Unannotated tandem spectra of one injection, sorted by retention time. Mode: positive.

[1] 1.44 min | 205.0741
181.9508 161
181.0381 304
179.0078 111
176.9843 92
165.0390 159
163.0293 766
147.0026 100
143.0062 136
97.9375 120
84.9607 1000

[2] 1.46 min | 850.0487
850.0364 212
809.0007 422
808.0864 123
808.0043 1000
556.7585 101
543.9659 127
473.9421 113
360.4027 113
232.9208 144
228.9105 113

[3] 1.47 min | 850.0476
850.0571 114
809.0078 176
808.0086 1000
696.9832 95
694.0071 95
679.3806 81
675.9940 97
563.9691 110
254.9550 112
245.9410 87

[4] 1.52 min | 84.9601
84.9599 1000
84.0445 286

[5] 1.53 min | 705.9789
664.0796 89
646.0113 174
645.0085 147
644.0065 1000
628.8732 80
623.0198 153
617.9662 107
234.9039 83
204.9064 83
83.0222 126

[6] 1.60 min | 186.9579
181.9557 144
181.0346 87
163.9440 144
163.0280 103
145.0497 107
145.0129 108
134.8772 87
126.9661 120
102.9714 120
84.9596 1000

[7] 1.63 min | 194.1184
194.1198 1000
173.0358 60
170.9734 123
167.0582 59
165.0333 62
148.9814 89
147.9926 66
135.0449 270
132.9586 80
119.0624 59

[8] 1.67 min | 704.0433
692.6084 77
664.0797 99
644.0130 1000
622.9423 80
571.8541 99
542.6889 68
367.8861 113
358.9161 77
355.7827 85
232.8628 82

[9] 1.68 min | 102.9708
97.0295 539
90.0162 54
88.0234 1000
85.0223 45
84.9569 62
84.0794 50
79.0161 221

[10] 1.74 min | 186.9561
181.9509 156
181.0515 170
169.0850 152
160.9534 128
145.0177 167
144.0423 174
127.0778 131
118.0278 138
117.9325 121
84.9611 1000

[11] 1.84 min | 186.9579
181.9500 279
181.0384 153
173.0108 112
170.0885 112
159.9670 112
157.9617 115
146.0012 137
145.1041 164
98.9999 109
84.9608 1000

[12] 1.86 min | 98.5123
96.0105 1000
88.0240 846
87.0058 725
80.9729 352
79.0201 539
78.0000 517

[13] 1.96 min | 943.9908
943.9911 1000
834.4482 109
622.7288 94
566.7070 91
556.9149 79
554.3601 94
385.3675 106
379.8550 84
339.3237 89
222.9514 94

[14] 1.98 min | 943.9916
943.9792 1000
940.9829 132
848.8212 87
692.2867 102
644.0150 174
593.6116 72
506.7886 95
255.9037 92
248.0297 80
83.0213 85

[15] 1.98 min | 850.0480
850.0430 109
808.9941 85
808.0025 1000
781.3096 81
688.7435 72
656.9839 81
359.9408 77
319.9347 136
297.9294 76
251.9184 72

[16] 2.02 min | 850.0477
850.0469 244
808.9980 175
807.9999 1000
655.9698 93
485.2867 81
228.9124 80
227.9292 159
224.9683 83
185.9471 140
172.0020 88

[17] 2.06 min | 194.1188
194.1194 1000
190.9906 118
178.1138 164
155.0017 173
135.0476 334
123.0784 142
113.0045 139
101.0546 124
96.9971 139
95.0860 124

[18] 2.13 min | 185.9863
181.9513 160
181.0405 134
143.9950 262
128.9516 132
125.9867 152
116.9707 150
105.9376 126
98.9718 158
84.9594 1000
75.0291 118

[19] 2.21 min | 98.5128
96.0088 1000
88.0239 605
87.0039 602
85.0228 51
79.0190 318
77.9975 398
77.0189 169

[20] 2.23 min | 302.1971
276.8934 195
274.9695 191
248.8261 172
239.1362 181
227.9393 163
200.9736 167
198.0056 270
191.1247 228
123.1158 186
102.0933 1000

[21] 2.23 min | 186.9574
163.9440 149
163.0316 272
161.9990 158
152.0643 139
146.0609 118
141.0952 158
113.9615 136
109.0979 118
98.9757 115
84.9589 1000

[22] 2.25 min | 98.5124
96.0102 357
94.0277 106
87.0043 1000
85.0221 408
83.9963 180
77.9997 177

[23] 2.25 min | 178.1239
178.1210 1000
142.0377 166
141.9409 148
136.9684 127
135.0422 134
125.1036 201
124.0365 159
119.0511 131
96.1152 134
84.9611 131

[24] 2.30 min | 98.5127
96.0086 1000
95.0310 274
88.0248 274
88.0070 104
87.0032 963
82.0183 281
77.9989 393

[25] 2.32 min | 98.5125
97.0114 141
96.0100 1000
88.0231 893
87.0036 701
82.9939 47
79.0189 543
78.9973 150
77.9987 235

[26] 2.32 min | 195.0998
195.0990 1000
176.0605 174
161.0838 190
157.0090 236
151.0971 185
137.0978 297
136.9205 159
135.0429 456
133.9533 190
106.9914 195

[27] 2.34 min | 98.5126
96.0096 1000
94.0254 141
93.9356 100
93.9122 78
88.0233 216
87.0047 565
83.0872 119
79.0177 138
77.9982 167

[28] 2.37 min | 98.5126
96.0107 800
87.0043 1000
79.0196 169
77.9996 169

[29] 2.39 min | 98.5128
96.0092 1000
88.0303 184
87.0057 641
85.0225 118
82.9962 139
79.0189 159
77.9987 323

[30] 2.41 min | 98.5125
96.0094 1000
95.9876 91
88.0243 225
87.0055 502
77.9962 246

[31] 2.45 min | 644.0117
644.0074 1000
549.9658 243
528.3060 322
457.1862 183
434.9176 183
388.8617 183
294.9731 188
294.8784 248
287.3224 223
117.0872 208

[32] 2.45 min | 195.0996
195.1016 1000
192.0829 188
191.9910 188
184.0684 167
177.0094 274
170.0013 199
162.0553 204
154.9856 156
149.0072 183
135.0458 323

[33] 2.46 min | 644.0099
644.0137 1000
539.9799 120
528.4603 170
509.1248 117
375.7373 123
365.0447 150
338.9173 133
279.0303 163
253.0426 120
194.0459 177

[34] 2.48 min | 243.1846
243.1836 1000
213.9780 94
193.1471 125
186.9888 178
159.9699 114
146.9957 82
141.9595 203
132.0458 86
102.0894 188
84.9594 110

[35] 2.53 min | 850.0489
809.0276 160
807.9946 1000
744.9173 115
675.9641 128
589.4255 118
563.9881 130
466.0012 120
370.6562 111
331.9522 133
321.9877 113

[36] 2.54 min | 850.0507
850.0484 346
810.0263 83
809.0016 170
808.0018 1000
585.9810 104
568.8759 83
440.2389 91
403.7609 89
357.9999 102
226.9178 87

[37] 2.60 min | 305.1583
305.1570 1000
297.8662 86
287.1659 81
251.0799 119
219.0718 104
184.1063 79
170.0616 90
160.9879 77
156.1048 115
112.9901 75

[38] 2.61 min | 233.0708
223.0770 400
211.0461 300
205.0729 800
180.0440 342
172.9524 317
165.0439 783
147.0324 492
130.9650 342
126.0064 350
84.9617 1000

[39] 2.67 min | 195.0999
195.1031 1000
191.0244 284
183.0256 574
177.1217 219
152.0865 226
138.0639 213
136.9305 200
135.0418 207
113.0600 200
108.9990 394

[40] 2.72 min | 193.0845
193.0847 1000
171.9775 127
170.9754 148
152.9517 127
150.0225 384
148.9898 236
135.0460 813
120.0592 141
105.0714 134
97.0499 137

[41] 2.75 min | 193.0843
193.0810 1000
183.0142 136
175.9887 151
153.0686 160
150.0110 131
135.0441 267
133.0302 131
132.9079 122
108.9878 157
99.0064 122

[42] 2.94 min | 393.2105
393.2118 1000
338.9959 143
327.9499 218
310.0301 150
307.0593 177
248.0217 167
209.0271 163
179.0575 133
152.8861 129
135.0343 187

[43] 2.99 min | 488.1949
428.4042 104
381.9871 104
314.9341 110
301.0738 898
268.0221 113
267.9771 126
211.1102 90
210.1116 1000
205.0744 92
144.9566 106

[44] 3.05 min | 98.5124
96.0328 103
96.0098 178
87.0041 1000
86.0060 106

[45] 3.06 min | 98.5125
97.0090 89
96.0098 542
94.0296 105
88.0073 55
87.0054 1000

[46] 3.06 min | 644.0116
644.0140 1000
631.9487 154
625.0162 133
614.8372 147
608.1990 201
565.2956 147
525.1438 151
406.8171 151
259.0156 129
257.0500 143

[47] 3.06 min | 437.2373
437.2356 1000
405.3627 161
388.8761 108
326.2195 130
277.0443 148
242.9589 151
214.9152 108
169.9672 111
157.1205 127
140.9187 123

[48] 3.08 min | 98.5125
96.0275 141
96.0101 563
94.0283 65
88.0213 210
87.0044 1000
80.9911 141
79.0190 151
77.9982 131

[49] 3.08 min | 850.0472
850.0449 181
809.0118 159
808.0091 1000
807.9478 191
722.2114 128
675.9926 126
381.3589 128
319.9369 222
299.9286 131
212.9149 207

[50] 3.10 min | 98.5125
96.0302 197
96.0096 929
94.9157 110
88.0212 224
87.9663 63
87.0308 157
87.0062 1000
85.0240 331
78.0002 181

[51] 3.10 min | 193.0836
193.0802 531
188.9499 276
170.0638 208
152.9322 208
135.0453 1000
134.9667 245
133.9596 229
126.9848 208
126.0487 260
109.9580 286

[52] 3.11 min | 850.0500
850.0498 348
809.0101 263
808.0064 1000
661.7201 91
522.9312 94
429.7671 88
425.3876 113
317.9312 118
248.9178 94
245.9365 107

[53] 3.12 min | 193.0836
193.0851 1000
191.0602 181
168.9427 181
151.0838 242
150.9327 280
138.0642 253
128.9869 203
114.8609 253
111.9347 198
84.9591 192

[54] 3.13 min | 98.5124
97.0100 140
96.0101 1000
88.0221 117
87.0060 299
86.9854 95
83.0019 151
77.0910 208

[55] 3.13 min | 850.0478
850.0413 130
809.0063 129
807.9990 1000
715.9040 81
690.8649 66
690.7280 59
675.9811 93
586.0211 60
563.9774 70
460.9950 87

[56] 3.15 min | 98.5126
96.0100 801
88.0226 256
88.0050 90
87.0051 1000
85.0218 215
79.0329 123
77.9992 354

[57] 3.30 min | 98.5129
96.0090 1000
94.0289 342
85.0217 653
79.0179 263

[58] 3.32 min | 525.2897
525.2855 1000
507.4924 114
496.0042 127
484.2084 89
443.8909 102
410.9105 119
384.7694 87
352.9267 95
334.7332 93
327.1640 104

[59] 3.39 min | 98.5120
96.0093 1000
88.0834 52
87.0063 751
80.9738 108

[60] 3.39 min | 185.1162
185.1143 1000
164.1142 106
163.1133 178
153.0472 106
145.1059 180
141.9888 147
125.9848 152
120.9814 113
114.0583 101
84.9609 688

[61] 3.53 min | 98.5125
96.0531 153
96.0095 1000
87.0049 728
82.9968 106
79.0170 94

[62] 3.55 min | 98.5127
96.0110 863
88.0274 497
87.1158 103
87.0042 1000
86.9674 171

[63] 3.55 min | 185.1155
185.1165 704
163.1145 562
162.0082 219
160.9878 259
159.9708 159
143.9937 173
125.9830 179
101.0005 236
84.9590 1000
75.0259 143

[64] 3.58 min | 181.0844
181.0840 1000
175.9883 171
162.2099 157
159.9721 461
148.9590 143
148.0335 189
139.9603 147
139.0339 336
115.0063 212
113.9655 323

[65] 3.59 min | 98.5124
96.0102 1000
95.0110 112
88.0236 607
87.0053 613
86.0051 208
85.0245 121
78.0016 124
76.1011 148
76.0941 136

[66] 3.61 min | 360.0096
358.2184 504
357.7202 1000
321.0255 231
317.9495 227
251.1609 231
216.1246 525
202.1145 227
159.0666 384
123.1196 277
84.0793 252

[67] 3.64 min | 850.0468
850.0494 128
810.0138 103
809.0058 197
808.0054 1000
807.8341 62
675.9954 79
635.9545 76
543.9626 125
451.9485 82
124.1232 72

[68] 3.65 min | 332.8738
332.8702 900
216.1237 758
202.1119 758
190.0109 375
187.0356 383
143.0919 1000
126.0571 600
123.1189 408
123.0768 442
81.0715 608

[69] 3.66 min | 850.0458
850.0445 206
810.0057 196
809.8608 96
809.0059 169
808.0043 1000
740.6826 90
576.8856 76
540.2335 73
285.2094 80
245.9354 74

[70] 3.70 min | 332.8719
270.1690 225
264.0566 240
261.8364 407
216.1284 363
202.1059 1000
193.1293 230
159.0646 485
145.0506 387
102.0902 377
81.0705 377

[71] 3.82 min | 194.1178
189.1321 143
176.0313 187
172.9619 179
159.9742 151
141.9722 226
135.0451 1000
131.9302 163
113.9868 123
107.0875 167
107.0537 115

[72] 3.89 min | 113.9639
113.9635 1000
100.9435 74
100.0301 148
100.0098 132
97.1012 49
97.0136 115
90.9477 214
83.0159 93
82.0040 113
78.0034 91

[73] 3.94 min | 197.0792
197.0769 1000
183.9754 177
181.1279 203
179.0867 199
177.9599 243
174.9821 190
154.0454 221
152.9579 181
122.9639 177
117.9836 199

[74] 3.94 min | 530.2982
530.2943 1000
498.5146 194
376.2131 230
326.0466 206
294.9636 218
292.9413 206
277.8766 194
230.1613 391
229.1553 834
105.0319 206

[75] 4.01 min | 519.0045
515.9788 175
507.5048 442
498.4930 1000
478.1451 239
442.4821 183
433.4822 235
342.9155 155
181.9600 179
165.0205 175
137.9468 179

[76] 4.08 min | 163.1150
163.1167 696
149.0782 1000
148.9725 533
147.0833 467
140.0582 837
138.0527 522
137.0546 609
129.0504 413
122.0559 413
84.9579 467

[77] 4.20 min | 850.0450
850.0535 250
809.0053 182
808.0004 1000
698.8535 67
680.8645 67
675.9874 124
541.9643 75
468.8568 68
427.8130 68
319.9366 112

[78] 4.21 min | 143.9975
133.0351 97
132.9668 94
132.0441 141
125.1017 91
115.0081 88
108.0575 83
105.0344 113
104.0107 83
98.9821 80
84.9605 1000

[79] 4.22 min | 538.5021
507.4977 1000
498.4998 523
493.2927 174
480.5036 146
436.4258 141
403.4701 171
401.9481 157
398.8502 146
360.9708 141
292.9909 154

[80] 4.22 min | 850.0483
850.0555 167
808.9984 151
807.9984 1000
675.9747 78
610.8329 39
583.9973 36
372.1084 34
369.0451 34
301.1229 47
248.9229 45

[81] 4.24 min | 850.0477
850.0466 216
808.9977 185
807.9991 1000
676.0092 54
675.9706 40
554.8519 40
543.9758 46
451.9540 53
450.9375 40
228.9048 44

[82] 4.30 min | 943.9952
943.9966 1000
872.0312 145
565.7782 165
470.9380 125
424.4692 129
385.7771 198
305.8986 135
285.1660 129
262.8494 132
229.0726 132

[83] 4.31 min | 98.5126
96.0091 1000
94.0242 150
88.0235 598
87.0059 342
85.0218 188
81.0709 201
78.9982 201

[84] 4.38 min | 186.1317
181.1253 228
163.1166 586
163.0292 269
146.0404 163
145.1048 189
128.9496 154
127.0782 192
114.9572 228
84.9608 1000
83.9944 154

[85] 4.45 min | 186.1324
181.1249 378
165.0460 255
163.1153 1000
159.9719 399
143.9977 266
137.0556 270
127.0943 230
121.1045 281
116.9691 234
84.9617 371

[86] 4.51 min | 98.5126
96.1037 40
96.0098 777
90.9482 109
87.0050 1000
80.9930 79
79.9807 27
79.0180 79

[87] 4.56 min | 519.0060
507.9986 262
507.4955 1000
464.0551 197
462.7457 236
437.0176 188
340.0132 205
238.9525 201
205.0356 210
196.8992 188
196.0620 197

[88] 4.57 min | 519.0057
507.9943 206
507.4916 1000
498.4895 611
457.2827 195
456.4778 187
374.0599 195
294.9626 286
261.9601 191
139.0074 198
101.0626 214

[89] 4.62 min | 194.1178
194.1190 991
191.0277 127
189.0443 130
159.0507 143
137.0540 217
137.0358 158
135.0433 1000
117.0012 146
114.9502 161
82.9332 146

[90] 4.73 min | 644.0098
644.0148 1000
574.9440 221
573.9094 213
563.6856 230
485.0454 183
400.2252 277
334.9247 170
323.3834 187
179.1434 187
141.8573 208

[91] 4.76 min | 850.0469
850.0398 267
809.0084 120
807.9996 1000
675.9920 59
594.4714 77
545.3965 78
543.9697 79
392.9445 66
360.9344 71
245.9335 64

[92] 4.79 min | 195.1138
195.1142 1000
171.0011 100
136.0062 103
135.0450 338
132.0545 128
122.1037 98
118.9476 98
97.9902 138
95.0889 103
89.0582 120

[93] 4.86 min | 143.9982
118.9373 181
117.0726 85
109.0629 96
104.0103 138
97.0355 99
85.0630 99
84.9600 1000
81.0528 93
75.0257 104

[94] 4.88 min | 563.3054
563.3054 1000
560.3723 123
527.2556 108
524.2830 125
505.4749 104
477.9988 104
367.9606 116
323.0140 101
245.9385 123
131.0317 104

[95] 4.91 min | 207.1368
207.1363 1000
188.9926 205
175.0012 192
157.9909 209
151.9826 162
151.0566 295
145.0367 167
137.0519 179
113.9684 209
84.9617 380

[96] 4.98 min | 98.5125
96.8717 59
96.0096 1000
90.9488 49
88.0260 143
87.0022 153
86.0070 105
81.0334 97

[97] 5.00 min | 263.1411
209.1039 227
203.0041 177
200.1010 1000
193.0245 209
189.0923 168
160.9949 173
143.0014 182
140.9959 177
132.9661 173
125.0086 205

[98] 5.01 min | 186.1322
181.1255 294
167.1405 157
164.1194 277
163.1152 1000
145.1053 426
145.0495 148
125.9814 162
84.9591 524
79.0216 230
75.0260 216

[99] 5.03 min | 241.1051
241.1045 1000
237.9064 74
237.0706 93
208.9456 124
206.0510 77
177.0128 116
175.0231 81
145.0628 72
123.0828 72
84.9594 219

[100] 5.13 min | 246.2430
246.2446 1000
214.9970 157
187.1878 117
180.0162 100
168.9709 106
161.0715 182
131.0399 114
127.9677 108
100.9450 100
88.0786 117

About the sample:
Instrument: maXis 4G
Run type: blank
Title: Nobel twin study blood plasma
